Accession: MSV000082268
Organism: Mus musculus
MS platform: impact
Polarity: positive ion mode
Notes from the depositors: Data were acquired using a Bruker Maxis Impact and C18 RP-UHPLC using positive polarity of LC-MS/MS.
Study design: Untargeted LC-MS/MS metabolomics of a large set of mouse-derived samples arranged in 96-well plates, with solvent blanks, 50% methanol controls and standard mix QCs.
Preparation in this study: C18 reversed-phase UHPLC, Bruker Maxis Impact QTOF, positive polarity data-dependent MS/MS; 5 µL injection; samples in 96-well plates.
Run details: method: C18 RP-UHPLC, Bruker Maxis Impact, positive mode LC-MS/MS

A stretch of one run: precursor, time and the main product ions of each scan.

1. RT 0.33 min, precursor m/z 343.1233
153.0394 999
136.0611 648
183.1119 515
182.1274 390
150.0585 340
104.0528 223
133.0315 197
84.0448 148
200.1404 148
138.0888 128
154.0291 107
102.0555 101
155.1186 89
83.0602 89
210.1251 78
152.0543 61
85.0282 61
127.0382 56

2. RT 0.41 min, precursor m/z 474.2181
132.1019 999
86.0969 384
133.1063 111
129.1045 103
254.1638 70
316.9855 61
127.0380 59
145.0491 55

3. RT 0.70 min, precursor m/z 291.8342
129.1019 999
84.0807 401
147.1135 379
244.1656 362
130.0863 255
70.0656 237
173.0943 155
104.0517 130
240.1355 110
249.1612 106
155.1156 94
155.0839 93
195.1151 93
201.0863 87
84.0448 84
205.0970 82
141.1010 81
112.0734 76

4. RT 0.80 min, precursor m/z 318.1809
129.1028 999
84.0809 724
240.1714 327
70.0652 323
86.0970 254
157.1344 178
147.1150 154
130.0876 145
226.1170 128
167.1195 125
104.0524 110
175.0891 98
132.0786 91
226.1503 90
84.0449 84
127.0839 84
173.1289 83
111.0919 81

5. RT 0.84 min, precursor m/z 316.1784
129.1019 999
84.0811 679
86.0968 329
240.1709 322
130.0861 249
157.1336 193
127.0860 185
70.0655 182
147.1124 149
209.0926 148
84.0455 125
175.0901 120
226.1201 120
104.0530 117
226.1552 115
181.0566 112
205.1320 90
208.1091 79

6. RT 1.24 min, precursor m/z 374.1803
129.1020 999
226.1194 595
209.0922 457
86.0962 413
323.1342 352
132.1009 340
281.1219 291
84.0813 278
102.0552 233
143.0445 232
208.1073 228
185.0539 191
88.0403 185
243.1350 163
205.0953 159
236.1031 154
139.0880 146
240.1329 142

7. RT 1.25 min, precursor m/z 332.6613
203.1025 999
231.0967 510
140.0707 375
171.0773 321
86.0969 277
199.0711 276
132.1011 211
84.0446 206
126.0542 204
102.0537 185
181.0608 184
153.0648 174
185.0926 160
216.1004 159
168.0668 130
101.0723 128
204.1065 128
159.0751 117

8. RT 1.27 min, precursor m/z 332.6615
203.1022 999
231.0973 526
140.0705 345
84.0449 278
171.0758 245
185.0930 239
199.0723 239
86.0974 228
126.0549 222
132.1019 204
168.0641 179
102.0559 178
153.0648 177
181.0605 175
101.0714 152
198.0868 133
74.0607 102
216.0989 94

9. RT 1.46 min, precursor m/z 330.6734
258.1817 999
161.1290 613
144.1012 565
155.0813 261
127.0872 247
104.0524 223
84.0450 221
175.0885 188
173.0918 179
102.0568 115
129.1014 109
70.0648 104
141.1017 94
259.1835 83
203.0871 66
183.0752 66
84.0811 60
145.1069 52

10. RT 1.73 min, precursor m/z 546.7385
189.0865 999
217.0822 374
129.1019 318
226.1191 255
102.0552 195
154.0491 186
171.0748 185
126.0554 151
243.1366 148
190.0894 133
434.1643 109
132.1012 101
323.1332 87
197.1289 82
487.2095 80
209.0922 76
470.2012 71
144.0642 67

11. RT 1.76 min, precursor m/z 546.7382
189.0868 999
217.0819 389
129.1018 353
126.0544 250
226.1181 248
154.0490 248
171.0753 222
243.1369 188
102.0555 184
323.1349 116
209.0915 114
241.0814 89
132.1020 89
144.0661 87
452.1763 84
190.0904 83
84.0446 74
245.0749 73

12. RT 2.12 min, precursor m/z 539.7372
186.1234 999
216.0988 323
214.1179 284
141.1021 260
169.0982 231
205.1203 183
314.0980 132
188.1035 124
127.0896 124
198.0885 113
217.0797 104
199.0733 101
429.1333 100
104.0721 98
302.1339 98
197.0925 87
446.1522 85
301.1470 83

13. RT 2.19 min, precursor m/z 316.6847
129.1023 999
84.0810 183
240.1329 158
84.0447 123
130.1047 89
260.2002 88
157.1357 85
72.0818 83
157.0997 75
86.0971 72
130.0888 65
240.1697 64
243.1706 49
258.1499 45
112.0747 41
183.1107 41
102.0562 41
147.1122 40

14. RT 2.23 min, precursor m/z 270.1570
120.0807 999
129.1019 545
84.0812 338
103.0545 338
130.0855 134
147.1116 87
121.0837 85
157.0627 81
226.1201 76
218.1507 64
209.0912 61
115.0516 59
184.1082 41
86.0968 37
91.0548 32
197.1681 31
93.0695 31
244.1317 31

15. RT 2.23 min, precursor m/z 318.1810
136.0757 999
129.1021 798
84.0810 420
70.0661 265
175.1177 231
119.0499 229
86.0974 200
299.2057 179
181.1340 173
303.1759 158
226.1177 152
155.1185 149
286.1522 138
130.1030 131
115.0867 123
281.1971 118
116.0711 117
227.1058 116

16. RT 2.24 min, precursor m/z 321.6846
136.0756 999
129.1024 542
175.1183 380
84.0813 328
181.1347 320
70.0654 316
119.0497 185
91.0545 177
182.1311 174
155.1178 170
116.0720 164
299.2074 154
137.0777 149
227.1040 131
286.1531 126
158.0929 126
281.1990 116
269.1243 106

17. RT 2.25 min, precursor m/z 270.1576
120.0808 999
129.1019 567
84.0817 350
103.0545 331
147.1135 141
130.0865 114
121.0854 91
115.0493 63
209.0930 63
226.1180 61
157.0603 59
86.0962 57
218.1507 45
104.0594 39
91.0538 39
184.1087 35
197.1661 29
139.0860 26

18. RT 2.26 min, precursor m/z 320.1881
136.0760 999
129.1017 460
84.0812 363
175.1182 293
70.0659 273
181.1338 192
299.2083 161
119.0490 160
226.1167 144
91.0545 139
281.1975 131
155.1163 126
286.1511 125
182.1304 112
227.1041 111
264.1704 105
268.1399 103
183.1504 100

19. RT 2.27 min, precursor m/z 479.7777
129.1018 999
400.2319 679
383.2042 671
175.1181 515
226.1221 498
84.0818 414
136.0767 333
233.1290 302
183.1505 291
271.2131 254
155.1163 253
384.2102 247
299.2053 231
158.0930 192
182.1286 186
286.1501 182
200.1390 177
281.1955 167

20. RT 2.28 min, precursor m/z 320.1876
136.0753 999
129.1019 447
84.0815 330
70.0661 298
175.1195 216
181.1340 188
119.0489 143
299.2072 137
116.0698 124
155.1160 120
281.1987 102
137.0796 93
227.1025 91
200.1378 89
286.1513 85
183.1119 80
91.0559 78
172.1424 76

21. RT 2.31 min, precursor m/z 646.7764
173.0914 999
201.0863 519
102.0552 514
155.0818 454
189.0861 407
243.1365 394
217.0820 360
183.0768 334
129.1015 260
270.1078 257
226.1198 245
132.1022 221
259.0922 178
199.0718 168
599.2360 166
616.2626 164
231.0974 157
241.0806 149

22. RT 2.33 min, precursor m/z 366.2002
129.1017 999
240.1342 428
84.0448 222
84.0809 204
132.1015 177
321.1916 167
86.0970 165
339.2017 163
102.0549 157
210.1596 136
222.1225 127
197.1308 98
195.1123 96
256.1633 95
309.1555 84
139.0859 75
292.1290 65
238.1549 65

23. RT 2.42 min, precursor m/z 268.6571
129.1014 999
84.0811 559
120.0801 248
86.0976 190
84.0425 128
130.1027 93
144.1006 93
157.1332 77
85.0850 72
139.0879 61
166.0858 51

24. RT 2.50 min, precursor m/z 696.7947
186.1232 999
216.0974 505
214.1166 424
215.1016 368
244.0910 336
169.0960 181
446.1524 173
198.0860 150
313.1047 136
141.1005 117
328.1604 110
104.0697 105
479.1949 103
529.1850 102
226.0798 97
347.1549 91
199.0717 90
127.0846 87

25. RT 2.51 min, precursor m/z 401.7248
147.0750 999
244.1286 866
136.0752 728
129.1010 621
299.2072 617
130.0491 470
227.1016 421
281.1970 401
84.0814 395
233.1287 365
181.1301 320
70.0655 292
182.1309 257
155.1168 181
261.1236 161
245.1317 153
282.1854 152
183.1478 151

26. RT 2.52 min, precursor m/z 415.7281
400.2291 999
143.1168 566
233.1273 566
175.1184 495
383.2024 431
136.0749 360
70.0656 279
226.1174 253
286.1491 241
401.2303 192
268.1398 146
198.1224 138
269.1245 123
261.1222 120
115.0859 116
234.1313 115
72.0816 111
366.1756 109

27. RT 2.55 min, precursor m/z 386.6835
227.1124 999
136.0749 854
244.1392 617
379.2074 292
165.0538 218
185.0925 138
182.0802 122
228.1149 111
209.1013 99
245.1419 98
157.0968 93
123.0438 91
119.0492 90
137.0784 87
115.0863 85
70.0654 85
112.0873 67
147.0429 66

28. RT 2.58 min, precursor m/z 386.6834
227.1125 999
136.0743 780
244.1388 585
379.2061 220
165.0537 210
209.1022 154
228.1148 117
157.0976 105
185.0925 100
123.0427 92
137.0778 81
119.0494 72
70.0653 68
147.0429 68
115.0845 66
112.0851 62
182.0805 59
245.1415 53

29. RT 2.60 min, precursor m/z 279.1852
129.1003 999
84.0819 207
116.0702 188
70.0664 159
230.1506 147
86.0963 124
149.0201 99
201.0455 79
256.1655 79
72.0829 72
138.1267 55
130.1034 52
157.0981 48
183.1470 47

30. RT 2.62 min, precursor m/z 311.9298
129.1007 999
84.0808 339
130.0858 203
244.1642 202
130.1038 132
147.1111 132
72.0795 116
141.1002 103
70.0654 90
240.1326 73
136.0738 72
149.1073 71
216.1350 65
256.1641 59
155.1155 58
169.0970 56
286.1417 53
128.0703 52
